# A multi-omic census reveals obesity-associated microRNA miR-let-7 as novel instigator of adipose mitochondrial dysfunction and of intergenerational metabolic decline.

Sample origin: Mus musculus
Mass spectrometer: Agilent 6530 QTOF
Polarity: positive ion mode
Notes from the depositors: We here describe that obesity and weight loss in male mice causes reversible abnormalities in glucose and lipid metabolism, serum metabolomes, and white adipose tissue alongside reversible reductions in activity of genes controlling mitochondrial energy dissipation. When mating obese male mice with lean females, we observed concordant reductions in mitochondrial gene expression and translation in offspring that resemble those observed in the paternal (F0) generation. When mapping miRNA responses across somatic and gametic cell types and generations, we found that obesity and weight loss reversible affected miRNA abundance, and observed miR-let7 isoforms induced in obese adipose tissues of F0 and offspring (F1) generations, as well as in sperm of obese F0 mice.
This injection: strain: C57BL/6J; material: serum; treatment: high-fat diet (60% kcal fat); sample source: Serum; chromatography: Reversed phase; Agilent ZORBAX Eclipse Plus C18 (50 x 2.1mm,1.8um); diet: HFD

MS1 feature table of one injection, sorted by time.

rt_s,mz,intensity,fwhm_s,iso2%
281,284.150,9.1e2,2,-
281,701.390,7.3e2,2,-
281,103.957,6.9e2,5,-
282,169.088,2.5e3,2,-
282,251.105,1.9e3,2,-
282,696.433,1.9e3,2,-
282,144.983,1.8e3,10,-
282,209.079,1.4e3,2,-
282,352.167,3.2e3,2,-
282,132.101,2.1e3,3,-
282,827.398,1.1e3,2,-
282,279.155,7.6e2,4,-
282,156.102,2.6e3,1,-
282,128.108,1.9e3,2,-
282,207.061,1.3e3,7,-
282,86.096,1.1e3,2,-
282,196.094,9.7e2,1,-
283,849.378,9.8e2,2,-
283,614.350,9.1e2,2,-
283,172.959,7.7e2,4,-
283,947.567,3.9e3,2,21
283,109.101,1.7e3,4,-
283,330.206,1.5e3,2,-
283,801.356,2.4e3,2,-
283,417.130,1.6e3,2,-
283,379.251,1.4e3,1,-
283,216.124,9.9e2,3,-
283,271.148,7.0e2,3,-
284,740.464,1.3e3,2,-
284,116.071,1.3e3,2,-
284,439.111,1.1e3,2,-
284,328.118,2.3e3,2,-
284,204.122,7.8e2,4,-
284,223.993,7.7e2,4,-
284,267.996,7.2e2,2,-
284,224.128,7.2e2,7,-
284,371.134,3.2e3,2,-
284,274.181,2.9e3,2,-
284,83.060,1.0e3,11,-
284,64.083,7.1e2,2,-
285,106.088,1.4e3,3,-
285,232.986,1.4e3,2,-
285,331.141,8.8e2,3,-
285,157.087,2.4e3,2,-
285,127.111,1.7e3,5,-
285,270.043,1.6e3,2,-
285,790.398,6.9e2,2,-
285,310.164,1.1e3,1,-
285,204.125,9.6e2,5,-
285,403.743,9.2e2,2,-
285,315.142,9.0e2,3,-
286,121.140,3.2e3,6,-
286,460.172,1.5e3,2,-
286,401.262,1.4e3,2,-
286,930.491,1.3e3,2,-
286,395.085,2.0e3,1,-
286,182.191,1.5e3,3,-
286,297.155,1.4e3,4,-
286,146.980,9.7e2,17,-
286,255.122,1.5e3,3,-
286,136.050,1.1e3,2,-
287,461.152,9.3e2,2,-
287,154.967,7.0e2,4,-
287,358.268,1.8e3,1,-
287,419.313,8.2e2,16,-
287,349.064,3.4e3,3,-
287,330.204,1.9e3,2,-
287,402.015,9.4e2,3,-
287,360.018,7.5e2,1,-
287,988.513,7.3e2,2,-
288,995.167,3.9e3,2,26
288,173.025,3.4e3,3,-
288,957.215,2.1e3,2,-
288,147.080,1.8e3,2,-
288,377.059,1.6e3,3,-
288,1027.106,1.4e3,2,-
288,972.186,1.1e3,2,-
288,1011.144,1.1e3,2,-
288,165.037,1.0e3,2,-
288,105.046,9.6e2,3,-
288,77.039,3.5e3,3,-
288,165.091,3.5e3,2,-
288,1014.486,3.0e3,2,-
288,689.083,2.4e3,3,-
288,1017.150,2.1e3,2,-
288,979.195,1.8e3,2,-
288,427.136,1.7e3,1,-
288,943.227,1.6e3,2,-
288,1001.183,1.5e3,2,-
288,941.235,1.4e3,2,-
288,249.109,1.1e3,3,-
288,98.984,1.0e3,5,-
288,1025.473,9.3e2,2,-
288,665.102,8.7e2,3,-
288,676.993,7.5e2,2,-
288,1007.188,7.3e2,3,-
288,708.104,7.3e2,2,-
288,417.129,3.7e3,2,-
288,209.117,2.0e3,3,-
288,124.999,1.9e3,2,-
